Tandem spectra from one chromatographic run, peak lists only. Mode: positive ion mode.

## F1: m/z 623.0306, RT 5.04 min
623.0317 999
540.0038 796
477.9839 289
558.0156 268
455.9807 159
393.9608 158
475.9895 152
413.9669 130
415.9631 119
541.0062 119

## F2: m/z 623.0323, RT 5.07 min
623.0330 999
540.0027 734
477.9830 296
558.0152 291
475.9869 177
415.9644 132
455.9798 128
393.9591 122
413.9673 101
541.0079 94

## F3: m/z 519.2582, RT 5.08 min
519.2571 999
517.3377 59
110.0278 52

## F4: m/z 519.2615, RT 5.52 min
519.2568 999
517.3654 153
517.3001 62
128.9142 51
292.9441 49
186.9661 48

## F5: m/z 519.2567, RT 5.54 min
519.2594 999
517.3648 240
104.9493 59
213.0300 40
97.0204 40
124.0480 25
365.1263 25
186.9669 24

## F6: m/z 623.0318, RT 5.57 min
623.0320 999
540.0035 776
477.9837 325
558.0108 290
475.9880 194
455.9797 156
393.9617 151
415.9669 111
413.9673 104
331.9375 89

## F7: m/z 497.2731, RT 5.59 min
497.2750 999
441.2101 175
442.2111 137
104.9480 85
277.1223 53

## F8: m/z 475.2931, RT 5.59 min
251.0260 999
363.1612 840
307.0937 822
364.1635 343
473.3419 252
308.0973 190
229.1294 87
252.0276 82
419.2267 74
121.0646 65

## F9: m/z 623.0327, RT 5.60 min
623.0326 999
540.0034 715
477.9833 284
558.0143 266
475.9885 165
393.9612 141
413.9690 122
455.9783 120
415.9630 115
541.0054 85

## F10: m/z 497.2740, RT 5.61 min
497.2766 999
441.2125 317
104.9494 92
442.2161 86
186.9673 73
495.2693 46
184.8626 44
209.0562 43
339.2244 42
155.0488 39

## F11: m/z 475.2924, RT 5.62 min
307.0931 999
251.0263 958
363.1614 874
473.3423 320
364.1637 193
308.0995 183
419.2247 127
186.9671 81
252.0233 67
123.0413 42

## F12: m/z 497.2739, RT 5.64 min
497.2741 999
441.2067 332
385.1455 45
459.2201 33
186.9651 31
104.9519 31

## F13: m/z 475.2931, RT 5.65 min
363.1606 999
307.0939 950
251.0256 700
364.1667 167
308.0960 113
419.2231 95
252.0283 84
473.3390 76
381.1718 53
128.9160 48

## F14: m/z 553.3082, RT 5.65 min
363.1609 999
307.0943 558
550.6248 314
419.2279 263
364.1638 186
551.6288 155
251.0256 143
475.2888 93
308.0979 85
420.2342 85

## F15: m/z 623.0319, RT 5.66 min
623.0327 999
540.0024 783
477.9845 319
558.0154 255
475.9889 222
393.9620 143
415.9635 139
455.9785 124
541.0043 122
413.9670 113

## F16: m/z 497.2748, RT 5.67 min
497.2755 999
441.2112 234
442.2085 46
104.9498 41
128.9165 33
385.1465 22
309.1101 16
186.9654 16
310.1118 15
443.2247 15

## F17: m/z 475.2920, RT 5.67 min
363.1614 999
307.0946 959
251.0261 940
364.1637 226
308.0965 191
252.0301 98
419.2287 64
269.0382 40
174.9861 39
473.3389 32

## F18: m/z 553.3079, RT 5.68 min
363.1613 999
307.0939 494
419.2264 277
251.0265 179
364.1636 169
550.6272 137
308.0975 87
420.2257 75
475.2905 72
551.6275 66

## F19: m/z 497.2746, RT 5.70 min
497.2742 999
441.2097 294
442.2179 80
385.1360 20
495.3111 20
251.0629 18
122.9995 18
413.2583 17
459.2355 17
494.5587 16

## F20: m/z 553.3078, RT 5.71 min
363.1599 999
307.0951 496
419.2255 274
364.1661 200
550.6219 186
551.6317 141
251.0263 124
308.0974 88
420.2317 85
228.9585 63

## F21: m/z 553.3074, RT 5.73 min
363.1623 999
307.0950 439
364.1651 305
550.6244 297
419.2301 293
251.0277 185
551.6304 167
308.1005 98
420.2295 78
497.2818 51

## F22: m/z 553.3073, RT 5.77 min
363.1606 999
307.0936 610
550.6290 477
419.2261 340
551.6284 314
364.1642 280
251.0244 220
308.0959 158
420.2333 87
228.9575 80

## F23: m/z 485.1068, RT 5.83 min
485.1073 999
104.9514 115
302.0416 99
223.0766 86
225.0230 85
267.1022 82

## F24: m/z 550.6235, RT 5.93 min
550.6268 999
363.1606 196
307.0967 185
548.3692 60
251.0195 49
308.1000 47
547.3993 35
419.2238 34
381.1650 33
195.0736 33

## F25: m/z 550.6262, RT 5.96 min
550.6302 999
363.1597 369
307.0939 163
184.8606 62
364.1635 43
375.2021 40
337.0929 40
104.9512 37
419.2346 37
251.0262 35

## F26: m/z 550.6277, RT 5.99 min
550.6295 999
363.1634 170
307.0954 88
251.0311 71
104.9528 48
186.9687 43
419.2191 41
222.9416 34
547.3893 34
211.1211 33

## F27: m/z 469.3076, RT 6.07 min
469.3070 999
104.9500 94
184.8607 77
120.9292 41

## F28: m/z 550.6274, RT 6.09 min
550.6263 999
363.1588 155
307.0920 116
119.0450 41
123.0029 41
184.8568 37
298.3329 34
137.0187 32
266.8730 31
419.2319 30

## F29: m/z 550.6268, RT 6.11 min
550.6262 999
307.0929 108
363.1598 101
184.8573 44
547.4276 39
298.3296 36
419.2222 35
364.1642 32
266.8706 24
548.3392 22

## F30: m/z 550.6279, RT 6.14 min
550.6255 999
363.1621 185
184.8618 101
307.0952 66
298.3307 61
266.8730 50
251.0164 44
364.1650 31
346.7789 30
470.2979 28

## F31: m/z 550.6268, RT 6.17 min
550.6274 999
363.1618 124
307.0978 37
184.8583 35
298.3343 29
244.8230 27
302.8362 24
346.7749 24
132.9514 23
242.8259 21

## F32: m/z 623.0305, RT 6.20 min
623.0308 999
540.0047 810
477.9854 271
558.0141 265
393.9606 150
475.9872 145
455.9816 128
413.9693 118
351.9471 116
415.9640 105

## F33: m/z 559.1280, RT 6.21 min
559.1282 999
184.8591 82
228.9615 66
519.2557 56
223.0449 41
266.8719 41
104.9493 39
300.0420 39
357.0536 39
355.0532 36

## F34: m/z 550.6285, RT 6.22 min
550.6246 999
355.0598 168
223.0420 137
299.0460 110
363.1618 81
307.0940 71
184.8632 62
284.9940 51
225.0183 46
224.0413 35

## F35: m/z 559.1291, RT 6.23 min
559.1296 999
228.9597 59
299.0461 41
284.9961 40
301.1919 40
357.0592 39
225.0375 39
223.0394 37
224.0416 28
356.0616 27

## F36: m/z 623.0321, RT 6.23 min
623.0317 999
540.0025 711
477.9836 309
558.0155 218
475.9886 196
393.9609 160
455.9803 115
415.9624 112
413.9677 94
541.0056 92

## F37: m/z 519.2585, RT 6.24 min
519.2569 999
184.8619 32
149.0117 30
301.0474 27
299.0483 26
517.3611 26
359.0185 23
301.1884 21
268.9826 21
186.9674 20

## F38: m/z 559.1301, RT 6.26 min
559.1287 999
357.0558 178
225.0326 121
301.0410 102
301.1943 99
184.8607 94
299.0439 85
356.0616 84
223.0416 78
224.0417 69

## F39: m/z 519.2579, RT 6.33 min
519.2585 999
184.8591 32
517.3472 21
80.8987 20
104.9492 19
459.3398 18
307.0907 18
221.0905 17

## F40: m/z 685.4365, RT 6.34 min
685.4371 999
519.2570 102
104.9492 60
355.1291 45
186.9647 44
346.7737 43
165.0189 39
242.8306 39
197.0477 38
310.9665 36

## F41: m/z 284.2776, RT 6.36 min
284.2774 999
102.0482 95
100.0330 48
88.0299 43
116.0652 40
85.0528 35
130.0881 32
152.0236 32
135.0804 31
214.1924 31

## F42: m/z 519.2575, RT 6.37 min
519.2578 999
517.3766 56
184.8593 52
128.9136 19

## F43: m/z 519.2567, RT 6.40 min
519.2579 999
184.8609 53
381.3028 27
104.9487 26
517.4474 24
193.9062 17
123.0040 15
186.9622 15
191.0400 15
403.1915 15

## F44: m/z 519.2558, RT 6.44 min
519.2576 999
184.8615 57
517.3641 40
104.9503 23
224.8563 17
120.0511 16

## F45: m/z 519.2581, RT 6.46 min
519.2565 999
517.4265 33
517.3676 29
104.9483 26
184.8613 22
341.2916 16
226.8512 14

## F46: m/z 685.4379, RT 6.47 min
685.4380 999
519.2567 112
184.8623 98
346.7768 69
266.8730 42
284.7960 31
228.9646 24
233.0217 23

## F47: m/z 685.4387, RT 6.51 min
685.4378 999
519.2559 56
346.7766 48
520.2670 32
184.8621 27
447.7032 26
284.7969 24
404.7335 21
162.8733 20
104.9478 20

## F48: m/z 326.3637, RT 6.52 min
326.3642 999
184.8604 488
186.1944 144
185.8606 55
202.8784 25

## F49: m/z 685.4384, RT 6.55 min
685.4393 999
519.2578 98
184.8595 79
228.9609 32
683.4418 27
520.2613 25
120.9263 23
295.1396 22
284.8000 20
346.7730 19

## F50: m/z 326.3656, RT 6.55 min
326.3648 999
184.8611 469
186.1928 236
185.8605 45
104.9495 39
187.2023 35
137.0233 22

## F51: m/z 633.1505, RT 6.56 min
633.1533 999
184.8617 236
357.0544 78
356.0614 59
225.0390 56
355.0587 56
346.7766 55
223.0432 42
374.0918 42
631.4589 41

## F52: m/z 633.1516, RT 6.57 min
633.1511 999
184.8605 68
299.0450 65
356.0591 63
357.0572 55
223.0372 51
284.9899 46
346.7776 40
300.0482 37
361.0177 34

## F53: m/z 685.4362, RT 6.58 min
685.4382 999
184.8606 42
519.2560 32
284.8006 32
337.0925 25
324.7935 19
266.8750 18
265.0856 15
281.0822 15

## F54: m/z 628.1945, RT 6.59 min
355.0585 999
299.0451 797
223.0395 667
284.9920 441
356.0578 390
225.0223 253
359.0190 251
371.0902 230
300.0472 225
285.9949 178

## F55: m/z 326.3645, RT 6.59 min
326.3644 999
184.8595 467
186.1930 212
187.1991 60
184.1741 50
202.8700 38
186.8609 36
185.8596 35
182.8670 29

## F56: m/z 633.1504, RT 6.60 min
633.1514 999
357.0587 82
356.0613 58
299.0478 58
184.8600 56
355.0542 55
301.0449 52
300.0470 49
223.0415 47
358.0572 44

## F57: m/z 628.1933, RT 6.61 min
355.0586 999
223.0402 625
299.0453 592
356.0587 454
284.9926 399
359.0164 313
225.0193 269
371.0909 266
357.0565 252
167.0258 166

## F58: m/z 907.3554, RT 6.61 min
907.3553 999
886.3600 13
667.1396 10
446.7066 8
347.7781 8
685.4335 8

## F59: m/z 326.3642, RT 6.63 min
326.3635 999
184.8596 258
186.1928 184
187.1988 41
202.8725 34
80.9004 32
182.8659 26
184.1782 23
135.9469 21
255.0964 21

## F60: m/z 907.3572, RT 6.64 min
907.3559 999
124.0487 11
119.0446 7
886.3762 7
247.1452 7
887.3672 6
184.8619 6
515.1890 5
284.7960 5

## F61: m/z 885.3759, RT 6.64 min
885.3734 999
119.0458 565
767.2944 459
807.3274 410
689.2446 271
768.2925 254
649.2129 192
808.3282 150
769.3007 110
495.1279 101

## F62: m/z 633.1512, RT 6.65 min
633.1497 999
357.0586 118
329.2284 108
225.0414 90
301.0372 72
356.0574 68
631.4957 65
355.0605 63
184.8643 63
223.0382 61

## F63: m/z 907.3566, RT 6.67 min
907.3578 999
515.1978 14
887.3720 14
886.3689 13
247.1443 9
123.0054 9
184.8604 8
421.2469 8
768.3119 8
309.1462 7

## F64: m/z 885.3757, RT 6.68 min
885.3708 999
119.0462 541
767.2954 399
807.3287 367
689.2418 213
768.3026 205
808.3282 184
649.2134 150
120.0492 123
377.0452 104

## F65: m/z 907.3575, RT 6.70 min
907.3564 999
124.0489 41
284.7947 34
247.1435 31
886.3769 26
429.0820 24
446.7218 24
685.4362 21

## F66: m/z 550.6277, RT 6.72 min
550.6262 999
184.8594 73
346.7754 31
363.1571 18
298.3311 17
251.0328 15
185.8664 13
413.2666 13
347.7749 11
307.0867 11

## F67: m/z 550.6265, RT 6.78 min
550.6275 999
184.8590 48
413.2621 44
346.7759 40
298.3334 23
185.8610 20
324.8387 16
266.8722 15
301.1207 14
548.4587 14

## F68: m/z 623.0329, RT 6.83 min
623.0306 999
540.0010 782
477.9847 288
558.0147 247
455.9829 130
475.9861 122
184.8584 95
415.9617 85
393.9613 83
413.9688 73

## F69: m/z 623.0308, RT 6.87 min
623.0316 999
540.0016 679
558.0153 278
477.9854 260
455.9825 179
415.9623 130
475.9843 129
393.9597 121
184.8592 119
413.9712 91

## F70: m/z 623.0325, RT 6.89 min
623.0335 999
540.0046 768
477.9851 349
558.0192 308
475.9864 221
393.9608 160
455.9844 160
413.9672 121
415.9621 114
184.8605 94

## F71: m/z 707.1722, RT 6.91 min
707.1716 999
357.0551 49
225.0190 39
284.7997 37
223.0402 31
299.0431 31
355.0624 28
361.0139 27
356.0568 26
431.0794 25

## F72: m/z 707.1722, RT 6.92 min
707.1705 999
357.0547 46
356.0606 38
299.0458 37
355.0582 33
223.0390 31
284.9909 29
225.0240 26
361.0162 26
373.0797 24

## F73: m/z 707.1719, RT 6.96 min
707.1714 999
355.0587 47
357.0540 33
446.7071 29
300.0484 27
223.0418 24
301.0453 24
184.8641 24
225.0228 22
361.0124 22

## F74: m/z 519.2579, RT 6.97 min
519.2573 999
184.8589 56
517.3806 23
123.0777 17
460.3235 16
254.9657 10
517.2986 10
380.2736 10
331.1031 9
347.7744 9

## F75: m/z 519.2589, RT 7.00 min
519.2573 999
184.8599 47
104.9493 15
517.3822 15
335.1728 10
407.1892 10
168.0093 9
266.8708 9
517.3393 9
137.0188 8

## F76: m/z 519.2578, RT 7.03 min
519.2567 999
184.8610 29
197.0487 21
104.9472 16
517.4073 15
283.0930 13
186.9697 13
517.3745 11
118.9337 9
266.8719 9

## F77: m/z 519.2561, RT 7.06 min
519.2577 999
184.8600 50
517.3600 21
104.9489 13
517.4628 13
160.9895 10
186.9666 10
381.1822 10
517.2668 10
123.0765 9

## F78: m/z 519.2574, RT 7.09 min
519.2574 999
184.8600 61
517.3762 40
104.9465 20
123.0774 16
186.9679 14
185.8640 12
517.4639 11
461.2799 11
516.4438 11

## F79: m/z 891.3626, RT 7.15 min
891.3638 999
184.8589 32
415.1392 31
346.7808 24
242.8305 17
266.8774 16
499.1919 14
181.0526 14
255.1034 13
123.0022 13

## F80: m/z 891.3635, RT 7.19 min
891.3624 999
415.1320 35
184.8586 13
416.1358 9
446.7106 9
193.0553 7
268.9787 6

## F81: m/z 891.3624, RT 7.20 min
891.3612 999
415.1371 32
416.1417 6
284.7901 6
499.2013 5

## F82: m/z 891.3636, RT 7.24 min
891.3604 999
415.1347 48
184.8636 21
346.7735 12
423.1978 12
350.1831 11
437.2447 11
692.4666 11

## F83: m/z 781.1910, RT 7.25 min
781.1918 999
356.0615 71
357.0599 58
184.8600 42
361.0156 37
300.0477 35
355.0564 35
299.0463 35
235.9638 33
284.8009 30

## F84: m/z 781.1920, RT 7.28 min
781.1912 999
355.0613 49
361.0168 43
299.0429 42
357.0572 40
301.0450 31
360.0145 30
371.0932 29
284.9983 23
225.0316 21

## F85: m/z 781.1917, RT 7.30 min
781.1909 999
167.0244 49
300.0445 41
356.0532 40
355.0633 38
357.0555 37
299.0527 31
361.0175 30
373.0980 27
372.0871 27

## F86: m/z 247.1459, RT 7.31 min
124.0485 999
165.0805 227
148.0513 220
184.8596 100
185.8640 75
125.0493 70
104.9504 67
166.9730 59
82.8965 51

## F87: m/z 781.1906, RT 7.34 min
781.1910 999
184.8577 132
299.0483 85
357.0608 72
355.0558 65
284.7969 60
615.5809 47
228.9604 46
237.0856 44
431.0816 44

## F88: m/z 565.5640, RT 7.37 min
310.2941 999
282.2609 766
184.8604 348
327.3225 268
311.2998 227
283.2643 205
299.2893 203
309.3122 138
281.2774 129
104.9487 91

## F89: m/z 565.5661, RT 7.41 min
310.2950 999
282.2608 939
184.8596 405
311.3008 324
327.3221 307
299.2896 232
281.2774 207
283.2651 207
563.3663 103
309.3114 82

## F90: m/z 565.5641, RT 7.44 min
282.2625 999
310.2959 828
184.8607 360
299.2883 330
327.3229 238
311.2990 235
283.2644 154
563.3052 120
309.3068 107
204.8942 76

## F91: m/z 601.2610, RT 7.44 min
519.2565 999
520.2593 247
184.8583 87
255.1003 61
104.9495 57
599.4915 51
521.2867 47
284.7964 44
266.8730 44
337.0935 36

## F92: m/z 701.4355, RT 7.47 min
701.4344 999
184.8581 95
459.2039 84
181.0531 82
698.4846 79
237.0824 71
699.4150 69
699.5762 64
185.8609 51
361.1770 49

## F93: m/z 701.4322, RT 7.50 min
701.4333 999
699.4191 208
184.8613 119
698.9913 92
104.9520 80
459.1977 77
202.8719 63
698.4964 54
307.1282 53
699.6068 53

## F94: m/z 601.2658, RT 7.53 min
519.2585 999
520.2610 314
184.8603 103
521.2615 52
123.0048 49
186.9673 44
579.9249 40
409.1981 35
107.9254 34
599.3333 31

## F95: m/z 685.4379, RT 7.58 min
685.4388 999
519.2607 14

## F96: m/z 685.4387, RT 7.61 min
685.4388 999
519.2620 7

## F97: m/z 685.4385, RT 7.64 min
685.4389 999
519.2578 12

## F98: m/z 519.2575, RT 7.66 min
519.2592 999
517.3781 37
184.8596 24
517.2758 15
437.1870 14
517.4475 12
186.9682 11
132.9503 10
107.9255 10
444.3760 10

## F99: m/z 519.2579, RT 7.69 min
519.2580 999
517.3752 29
132.9537 19
291.1346 19
123.0016 16
186.9697 15
104.9482 14
267.0996 14
251.0685 13
517.3027 12

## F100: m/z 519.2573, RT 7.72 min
519.2574 999
517.3641 26
184.8596 26
104.9497 19
186.9711 18
251.1043 16
517.3088 15
237.0891 13
437.2242 13
166.9772 13

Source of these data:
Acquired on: impact HD
Run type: medium control
Setting: growth temperature 28 C
Extract: methanol
Medium: DSMZ medium 1
Data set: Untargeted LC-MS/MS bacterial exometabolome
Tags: Natural products
